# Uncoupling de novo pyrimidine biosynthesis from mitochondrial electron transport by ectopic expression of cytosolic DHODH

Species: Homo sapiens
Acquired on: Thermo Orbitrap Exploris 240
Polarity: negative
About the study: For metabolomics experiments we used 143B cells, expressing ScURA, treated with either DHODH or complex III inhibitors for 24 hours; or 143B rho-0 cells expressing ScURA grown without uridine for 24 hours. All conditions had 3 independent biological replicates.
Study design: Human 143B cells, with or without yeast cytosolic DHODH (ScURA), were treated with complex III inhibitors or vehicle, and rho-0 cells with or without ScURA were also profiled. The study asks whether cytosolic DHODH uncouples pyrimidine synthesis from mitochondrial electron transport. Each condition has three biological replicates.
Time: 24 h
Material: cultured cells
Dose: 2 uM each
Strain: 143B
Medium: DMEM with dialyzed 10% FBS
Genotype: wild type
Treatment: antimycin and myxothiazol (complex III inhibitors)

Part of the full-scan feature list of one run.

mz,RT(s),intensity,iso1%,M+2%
258.038,512,3.6e5,-,-
338.988,512,1.0e6,-,-
802.028,512,3.3e5,-,-
523.999,512,3.1e5,-,-
537.062,512,3.0e5,-,-
194.900,512,2.1e5,-,-
426.022,513,2.0e6,-,-
364.944,513,1.0e6,-,-
398.025,513,5.2e5,-,-
73.030,514,2.0e6,-,-
99.009,514,6.0e5,-,-
96.960,514,3.8e5,-,-
608.836,514,2.8e5,-,-
462.921,514,2.1e5,-,-
162.982,514,2.0e5,-,-
610.800,516,1.1e6,-,-
275.125,516,1.0e6,-,-
60.999,517,5.9e5,-,-
80.965,517,3.6e5,-,-
194.939,518,4.0e5,-,-
194.997,518,2.8e5,-,-
157.123,518,2.4e5,-,-
298.859,518,2.0e5,-,-
145.014,519,2.0e6,-,-
96.967,520,7.3e5,-,-
202.072,520,3.9e5,-,-
61.001,521,3.1e5,-,-
534.804,521,3.0e5,-,-
326.989,522,3.7e5,-,-
71.014,523,3.0e5,-,-
216.928,524,7.2e5,-,-
229.012,524,5.8e5,-,-
601.139,524,3.8e5,-,-
163.062,524,3.2e5,-,-
174.947,525,5.1e5,-,-
236.903,525,4.4e5,-,-
80.964,527,4.7e5,-,-
412.882,527,1.5e6,-,-
791.321,527,9.3e5,-,-
333.059,528,9.8e5,-,-
60.995,528,8.1e5,-,-
61.000,528,6.1e5,-,-
255.237,528,3.4e5,-,-
194.940,529,1.4e6,-,-
334.880,529,1.0e6,-,-
194.953,529,1.0e6,-,-
179.056,530,1.4e6,-,-
194.952,532,2.2e6,-,-
742.332,532,8.4e5,-,-
684.831,533,2.0e6,-,-
60.992,533,1.9e6,-,-
370.910,533,4.8e5,-,-
782.808,534,2.1e6,-,-
96.972,534,1.5e6,-,-
254.913,534,9.1e5,-,-
840.309,534,8.4e5,-,-
392.904,534,6.6e5,-,-
96.965,534,3.6e5,-,-
226.862,535,1.3e6,-,-
880.784,535,5.9e5,-,-
73.231,535,4.2e5,-,-
176.941,536,1.4e6,-,-
134.943,537,1.6e6,-,-
176.931,537,1.4e6,-,-
314.905,537,1.4e6,-,-
156.946,537,6.2e5,-,-
88.040,537,4.3e5,-,-
272.934,538,9.2e5,-,-
425.080,538,3.6e5,-,-
374.956,538,3.3e5,-,-
230.991,540,5.1e5,-,-
128.035,541,2.3e6,-,-
196.895,541,1.2e6,-,-
143.071,541,3.7e5,-,-
221.060,541,3.4e5,-,-
171.103,542,3.9e5,-,-
71.014,542,3.8e5,-,-
198.918,542,2.5e5,-,-
115.004,543,9.1e5,-,-
114.020,543,1.8e5,-,-
185.082,543,2.9e5,-,-
370.910,543,2.5e5,-,-
266.968,545,3.5e5,-,-
157.087,545,2.8e5,-,-
162.982,545,2.3e5,-,-
128.997,546,2.1e5,-,-
132.030,547,1.7e6,-,-
298.859,547,1.9e5,-,-
128.035,548,1.9e6,-,-
289.033,548,8.3e5,-,-
510.859,548,7.7e5,-,-
168.991,548,6.3e5,-,-
608.836,548,3.9e5,-,-
706.813,548,3.2e5,-,-
82.030,548,2.6e5,-,-
113.024,548,1.9e5,-,-
387.009,549,4.2e5,-,-
118.051,549,2.5e5,-,-
280.451,549,1.8e5,-,-
189.052,550,2.6e5,-,-
112.999,550,1.5e5,-,-
131.071,551,1.9e5,-,-
89.043,552,1.5e5,-,-
176.039,553,1.3e6,-,-
565.048,554,1.3e6,15,-
723.910,554,4.8e5,-,-
701.942,555,7.5e5,-,-
134.047,555,2.6e5,-,-
545.968,555,2.0e5,-,-
86.025,555,1.1e5,-,-
562.906,556,3.0e5,-,-
85.030,556,2.2e5,-,-
170.997,556,2.1e5,-,-
821.890,556,1.6e5,-,-
152.986,556,1.5e5,-,-
426.021,557,2.1e6,12,-
527.958,557,2.1e6,28,17
263.475,557,1.6e6,16,-
402.994,557,5.0e5,-,-
625.934,557,4.9e5,-,-
90.971,557,2.5e5,-,-
724.913,557,2.4e5,-,-
68.996,557,1.9e5,-,-
126.498,557,1.8e5,-,-
516.973,557,2.2e5,-,-
269.249,557,2.1e5,-,-
176.926,557,1.9e5,-,-
199.969,558,5.3e5,-,-
665.215,558,3.7e5,-,-
723.925,558,3.5e5,-,-
561.908,558,3.4e5,-,-
175.030,558,2.6e5,-,-
543.935,558,1.9e5,-,-
426.012,559,2.3e5,-,-
681.953,559,1.6e5,-,-
269.212,560,6.3e5,-,-
82.030,560,2.5e5,-,-
202.072,560,1.6e5,-,-
158.009,561,6.8e5,-,-
194.944,561,1.9e5,-,-
143.108,561,1.1e5,-,-
370.989,562,1.3e6,-,-
625.948,562,7.0e5,-,-
88.040,562,6.5e5,-,-
468.966,562,2.6e5,-,-
373.061,563,6.4e5,-,-
163.062,563,3.3e5,-,-
60.982,563,1.9e5,-,-
351.079,564,1.5e6,16,-
112.986,564,8.0e5,-,-
60.987,564,7.1e5,-,-
273.004,564,7.0e5,-,-
490.948,564,5.7e5,-,-
61.000,564,5.3e5,-,-
157.025,564,4.0e5,-,-
176.033,564,3.8e5,-,-
471.037,564,2.4e5,-,-
114.020,564,2.0e5,-,-
435.065,565,1.1e6,-,-
392.971,565,6.7e5,-,-
319.044,565,3.6e5,-,-
197.018,565,2.8e5,-,-
449.056,565,2.2e5,-,-
332.980,565,2.0e5,-,-
197.895,566,9.8e5,-,-
116.929,566,3.4e5,-,-
103.999,566,1.6e5,-,-
100.040,566,1.5e5,-,-
314.905,567,2.2e6,-,-
178.884,567,1.7e6,-,-
390.900,567,1.5e6,-,-
510.859,567,8.1e5,-,-
274.961,567,7.7e5,-,-
742.068,567,2.7e5,-,-
184.961,567,2.3e5,-,-
356.999,568,1.8e6,-,-
294.995,568,6.6e5,-,-
60.999,568,6.2e5,-,-
349.054,568,1.6e5,-,-
90.971,568,1.5e5,-,-
434.986,568,1.4e5,-,-
574.935,569,2.2e5,-,-
285.271,569,1.5e5,-,-
454.976,570,2.8e5,-,-
392.892,570,2.2e5,-,-
237.134,570,1.5e5,-,-
285.073,570,1.5e5,-,-
275.089,570,4.4e5,-,-
538.109,570,1.4e5,-,-
146.025,570,1.1e5,-,-
401.060,571,3.7e5,-,-
88.988,571,1.6e5,-,-
213.186,571,1.3e5,-,-
112.040,571,1.2e5,-,-
303.083,572,5.0e5,-,-
219.563,572,3.4e5,-,-
297.244,572,3.2e5,-,-
434.864,572,2.7e5,-,-
477.992,572,2.3e5,-,-
271.228,572,1.6e5,-,-
